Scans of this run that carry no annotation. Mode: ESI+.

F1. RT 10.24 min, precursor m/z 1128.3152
<mz>207.032 221.084 281.052 295.104 299.062 341.018 355.071 369.121 415.037 429.090 489.058 503.108 577.129 651.147 873.199 1111.287 1128.315</mz>
<rel>0.01 0.03 0.04 0.02 0.01 0.02 0.11 0.01 0.01 0.12 0.01 0.04 0.01 0.01 0.01 0.03 1.00</rel>

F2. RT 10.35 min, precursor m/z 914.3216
<mz>608.857 609.862 610.871 611.877 612.883 613.891 614.891 914.323</mz>
<rel>0.04 0.40 0.19 0.12 0.08 0.16 0.02 1.00</rel>

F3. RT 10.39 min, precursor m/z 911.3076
<mz>605.842 606.845 607.853 608.858 609.866 610.873 611.879 612.885 613.891 911.307</mz>
<rel>0.01 0.21 0.25 0.22 0.16 0.13 0.10 0.06 0.02 1.00</rel>

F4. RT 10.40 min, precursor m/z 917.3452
<mz>611.878 612.881 613.888 614.895 914.412 917.339</mz>
<rel>0.21 1.00 0.77 0.14 0.02 0.90</rel>

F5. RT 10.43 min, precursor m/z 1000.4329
<mz>60.083 100.112 102.128 103.131 613.891 614.873 614.897 918.272 1000.429</mz>
<rel>0.01 0.01 0.23 0.01 0.02 0.01 0.01 0.04 1.00</rel>

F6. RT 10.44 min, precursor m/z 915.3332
<mz>609.866 610.871 611.877 612.884 613.890 614.894 915.328</mz>
<rel>0.07 0.60 0.64 0.43 0.18 0.02 1.00</rel>

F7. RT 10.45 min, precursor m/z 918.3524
<mz>611.933 612.884 613.888 614.897 615.896 915.407 918.344</mz>
<rel>0.02 0.28 1.00 0.29 0.02 0.02 0.88</rel>

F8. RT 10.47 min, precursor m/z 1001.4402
<mz>102.128 103.133 919.274 919.325 920.581 983.325 1001.436</mz>
<rel>0.21 0.01 0.08 0.01 0.01 0.01 1.00</rel>

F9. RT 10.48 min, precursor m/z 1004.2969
<mz>102.129 103.133 919.295 922.293 1004.299</mz>
<rel>0.07 0.02 0.04 1.00 0.62</rel>

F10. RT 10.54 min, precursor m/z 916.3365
<mz>610.874 611.879 612.885 613.891 614.893 916.337</mz>
<rel>0.06 0.62 0.57 0.23 0.03 1.00</rel>

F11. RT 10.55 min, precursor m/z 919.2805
<mz>612.887 613.891 614.894 615.898</mz>
<rel>0.05 0.65 1.00 0.08</rel>

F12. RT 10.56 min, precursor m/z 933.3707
<mz>611.881 612.886 613.892 614.894 627.901 628.913 629.920 630.900 630.926 919.264 933.374</mz>
<rel>0.02 0.17 0.13 0.06 0.02 0.35 0.14 0.01 0.01 0.01 1.00</rel>

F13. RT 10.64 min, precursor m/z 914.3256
<mz>608.860 609.863 610.871 611.877 612.884 613.890 914.324</mz>
<rel>0.02 0.27 0.31 0.22 0.12 0.05 1.00</rel>

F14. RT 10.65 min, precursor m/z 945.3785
<mz>607.850 608.843 608.860 609.863 610.854 610.876 611.872 611.897 612.884 613.889 639.913 640.884 640.914 641.922 642.928 643.934 644.937 644.967 645.946 942.306 942.359 945.373</mz>
<rel>0.01 0.01 0.03 0.06 0.03 0.03 0.03 0.01 0.02 0.01 0.02 0.01 0.11 0.13 0.11 0.06 0.04 0.01 0.03 0.01 0.01 1.00</rel>

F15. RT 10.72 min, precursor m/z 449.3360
<mz>59.062 149.021 449.337</mz>
<rel>0.75 0.06 1.00</rel>

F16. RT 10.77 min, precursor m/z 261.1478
<mz>98.975 99.979 116.982 140.002 141.006 142.033 158.992 159.034 160.003 160.037 177.005 180.173 201.023 201.070 201.079 226.197 242.977</mz>
<rel>1.00 0.26 0.13 0.34 0.12 0.12 0.34 0.58 0.27 0.19 0.16 0.08 0.31 0.10 0.03 0.09 0.09</rel>

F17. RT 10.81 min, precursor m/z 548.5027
<mz>57.072 102.129 107.050 149.061 163.112 167.067 205.122 419.349 444.133 468.384 475.373 475.422 507.240 531.410 531.482 548.504</mz>
<rel>0.04 0.04 0.29 0.40 0.10 0.17 0.10 0.67 0.12 0.20 0.15 1.00 0.09 0.69 0.16 0.47</rel>

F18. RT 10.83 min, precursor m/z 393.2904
<mz>71.090 88.111 121.030 149.022 150.028 151.028 167.035 168.038 169.040 271.936 272.950 280.165</mz>
<rel>0.09 0.05 0.04 0.96 1.00 0.61 0.07 0.24 0.14 0.08 0.08 0.34</rel>

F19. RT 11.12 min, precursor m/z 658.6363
<mz>135.117 147.121 148.120 149.128 161.131 162.135 175.152 217.195 244.213 257.215 288.272 310.046 369.187 369.348 370.353 371.358 593.369 658.640</mz>
<rel>0.03 0.03 0.03 0.02 0.06 0.03 0.02 0.05 0.03 0.02 0.04 0.02 0.04 0.32 1.00 0.75 0.05 0.29</rel>

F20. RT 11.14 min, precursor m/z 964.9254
<mz>88.113 291.234 292.229 656.498 964.919</mz>
<rel>0.16 0.01 0.01 0.02 1.00</rel>

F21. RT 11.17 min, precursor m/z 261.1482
<mz>54.985 98.975 99.979 139.999 141.007 141.016 141.041 158.015 158.997 159.033 160.001 200.021 201.026 201.054 201.070 242.975</mz>
<rel>0.05 1.00 0.27 0.08 0.09 0.04 0.09 0.05 0.40 0.14 0.33 0.08 0.03 0.08 0.15 0.09</rel>

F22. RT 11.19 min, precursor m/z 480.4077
<mz>88.113 89.115 90.117 372.973 445.367</mz>
<rel>1.00 0.36 0.04 0.08 0.03</rel>

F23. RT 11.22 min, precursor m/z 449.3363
<mz>59.062 449.337</mz>
<rel>0.54 1.00</rel>

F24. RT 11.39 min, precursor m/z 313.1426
<mz>62.984 91.054 98.974 105.029 117.998 121.031 144.981 149.022 187.032 205.087 208.973 211.987 226.164 269.032 271.949 296.195</mz>
<rel>0.03 0.58 0.05 0.15 0.04 0.03 0.02 1.00 0.02 0.27 0.04 0.04 0.03 0.14 0.12 0.13</rel>

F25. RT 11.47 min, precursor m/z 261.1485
<mz>54.991 98.975 99.978 140.003 141.006 141.045 142.028 158.994 159.028 160.001 160.030 160.042 177.005 177.043 200.060 201.019 201.051 201.066 219.053 220.058 226.185 242.969</mz>
<rel>0.10 1.00 0.38 0.24 0.21 0.06 0.25 0.33 0.32 0.38 0.07 0.11 0.04 0.09 0.14 0.24 0.06 0.17 0.24 0.34 0.05 0.13</rel>

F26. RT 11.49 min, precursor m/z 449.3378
<mz>59.062 59.086 102.128 308.983 345.047 388.941 431.895 432.357 432.894 449.343</mz>
<rel>0.96 0.02 0.03 0.02 0.02 0.02 0.02 0.03 0.03 1.00</rel>

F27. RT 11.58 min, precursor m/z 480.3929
<mz>88.112 89.116 90.119 372.972 480.395</mz>
<rel>1.00 0.37 0.03 0.05 0.60</rel>

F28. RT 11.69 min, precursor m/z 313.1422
<mz>62.985 65.041 91.055 102.127 104.987 105.030 121.031 132.894 144.984 149.024 187.034 193.001 205.084 222.118 226.988 239.069 252.967 269.033 271.942 295.188 296.172 296.192</mz>
<rel>0.07 0.02 0.71 0.03 0.02 0.12 0.04 0.02 0.02 1.00 0.13 0.05 0.26 0.03 0.15 0.08 0.05 0.26 0.04 0.04 0.04 0.11</rel>

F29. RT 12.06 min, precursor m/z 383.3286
<mz>59.062 81.069 88.113 256.963 257.002 301.142 301.199 301.217 322.965 322.988 323.220 323.228 339.003 357.019 383.330</mz>
<rel>0.01 0.02 0.03 0.02 0.02 0.03 0.01 0.01 0.01 0.11 0.01 0.03 0.08 0.06 1.00</rel>

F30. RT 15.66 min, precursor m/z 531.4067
<mz>57.072 88.113 104.998 132.135 291.199 339.074 345.196 345.216 351.118 351.134 357.084 449.362 471.184 531.403</mz>
<rel>0.01 0.01 0.03 0.02 0.01 0.05 0.01 0.03 0.01 0.01 0.02 0.03 0.04 1.00</rel>

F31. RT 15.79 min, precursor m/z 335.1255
<mz>88.113 98.976 149.023 205.089 214.960 223.095 256.964 274.976 317.023 317.218 335.126</mz>
<rel>0.03 0.03 0.25 0.01 0.01 0.01 0.40 0.06 0.02 0.01 1.00</rel>

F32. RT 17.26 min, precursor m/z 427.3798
<mz>59.062 88.114 104.992 132.136 139.108 185.117 262.983 315.257 323.026 339.037 344.983 366.949</mz>
<rel>0.02 0.07 0.09 0.03 0.12 0.47 0.84 0.05 0.31 0.05 1.00 0.03</rel>

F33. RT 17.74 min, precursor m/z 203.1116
<mz>82.998 101.008 101.950 101.972 102.012 102.956 111.004 119.018 125.026 125.070 142.035 142.975 143.019 143.055 155.083 161.028 161.066 161.096 161.967 167.082 173.106 185.090</mz>
<rel>0.82 1.00 0.06 0.02 0.02 0.03 0.09 0.14 0.07 0.03 0.02 0.02 0.29 0.80 0.02 0.05 0.22 0.04 0.07 0.09 0.02 0.08</rel>

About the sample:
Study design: Lipidomics of retinal exudates in Coats disease, comparing subretinal fluid and cyst/blood-derived material with plasma from patients and a control. Pooled plasma, lipid standards and experiment pools serve as quality and reference samples.
Method: positive mode
Material: lipid standards
Run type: standard
Project: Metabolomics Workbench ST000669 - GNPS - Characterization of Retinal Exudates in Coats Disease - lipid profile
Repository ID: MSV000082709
